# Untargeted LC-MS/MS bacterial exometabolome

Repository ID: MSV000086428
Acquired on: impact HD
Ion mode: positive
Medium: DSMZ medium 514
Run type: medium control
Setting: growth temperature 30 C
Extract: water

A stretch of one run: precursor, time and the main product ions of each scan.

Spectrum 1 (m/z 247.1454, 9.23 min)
* mz[80.899]=6
* mz[83.013]=7
* mz[107.016]=8
* mz[108.020]=4
* mz[124.049]=100
* mz[125.053]=6
* mz[148.053]=27
* mz[165.082]=11
* mz[184.861]=9
* mz[189.084]=5

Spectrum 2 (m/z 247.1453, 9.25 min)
* mz[80.900]=6
* mz[104.947]=8
* mz[107.017]=10
* mz[124.048]=100
* mz[125.051]=11
* mz[132.953]=4
* mz[148.053]=24
* mz[162.882]=3
* mz[165.082]=10
* mz[184.859]=12
* mz[189.085]=5

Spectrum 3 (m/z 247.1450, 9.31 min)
* mz[80.899]=4
* mz[83.012]=3
* mz[104.950]=2
* mz[107.017]=7
* mz[124.048]=100
* mz[125.052]=4
* mz[148.052]=26
* mz[149.054]=2
* mz[165.082]=10
* mz[189.084]=2

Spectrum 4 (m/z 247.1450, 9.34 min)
* mz[80.900]=3
* mz[82.897]=2
* mz[83.012]=3
* mz[104.950]=8
* mz[107.018]=8
* mz[124.048]=100
* mz[125.051]=7
* mz[148.052]=24
* mz[149.060]=1
* mz[165.082]=10
* mz[184.863]=2
* mz[189.085]=3

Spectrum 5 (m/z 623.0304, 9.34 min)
* mz[186.968]=8
* mz[214.940]=14
* mz[228.960]=100
* mz[244.933]=6
* mz[254.962]=6
* mz[268.980]=6
* mz[308.863]=6
* mz[378.962]=10
* mz[392.981]=13
* mz[477.981]=5
* mz[540.004]=15
* mz[541.008]=6
* mz[558.016]=8
* mz[623.031]=57

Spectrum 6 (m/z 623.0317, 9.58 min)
* mz[287.932]=4
* mz[331.941]=7
* mz[351.948]=6
* mz[393.961]=11
* mz[413.967]=11
* mz[415.965]=11
* mz[455.980]=14
* mz[457.980]=5
* mz[475.987]=20
* mz[477.984]=29
* mz[540.003]=78
* mz[541.010]=7
* mz[558.014]=28
* mz[623.032]=100

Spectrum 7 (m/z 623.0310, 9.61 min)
* mz[287.931]=6
* mz[331.939]=7
* mz[353.940]=5
* mz[393.962]=14
* mz[395.954]=5
* mz[413.970]=9
* mz[415.965]=11
* mz[455.981]=14
* mz[475.989]=18
* mz[477.983]=30
* mz[540.003]=78
* mz[541.008]=13
* mz[558.014]=26
* mz[623.032]=100

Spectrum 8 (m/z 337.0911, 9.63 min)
* mz[98.931]=50
* mz[116.946]=28
* mz[134.960]=27
* mz[152.974]=18
* mz[176.907]=10
* mz[234.934]=14
* mz[244.886]=10
* mz[246.879]=12
* mz[250.959]=10
* mz[252.950]=17
* mz[256.943]=30
* mz[274.957]=43
* mz[292.968]=100
* mz[337.092]=32

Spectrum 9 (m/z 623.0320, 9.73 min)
* mz[289.924]=6
* mz[331.939]=8
* mz[351.946]=7
* mz[393.960]=17
* mz[413.969]=11
* mz[415.964]=9
* mz[455.980]=14
* mz[475.988]=21
* mz[477.985]=33
* mz[540.003]=81
* mz[541.007]=9
* mz[558.015]=25
* mz[559.015]=5
* mz[623.031]=100

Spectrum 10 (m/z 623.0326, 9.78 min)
* mz[331.940]=7
* mz[351.948]=6
* mz[353.947]=4
* mz[393.962]=14
* mz[413.966]=9
* mz[415.963]=11
* mz[455.981]=12
* mz[457.977]=4
* mz[475.988]=14
* mz[477.983]=25
* mz[540.003]=77
* mz[541.005]=8
* mz[558.014]=25
* mz[623.032]=100

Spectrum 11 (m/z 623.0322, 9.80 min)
* mz[125.953]=4
* mz[331.938]=8
* mz[351.947]=7
* mz[393.960]=15
* mz[413.967]=12
* mz[415.964]=14
* mz[455.980]=15
* mz[457.977]=4
* mz[475.986]=18
* mz[477.984]=30
* mz[540.003]=84
* mz[541.007]=11
* mz[558.014]=30
* mz[623.032]=100

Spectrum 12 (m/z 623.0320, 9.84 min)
* mz[289.928]=5
* mz[331.941]=6
* mz[351.946]=5
* mz[393.960]=17
* mz[413.967]=9
* mz[415.965]=10
* mz[455.979]=14
* mz[457.977]=4
* mz[475.988]=15
* mz[477.983]=29
* mz[540.003]=82
* mz[541.007]=7
* mz[558.014]=27
* mz[623.032]=100
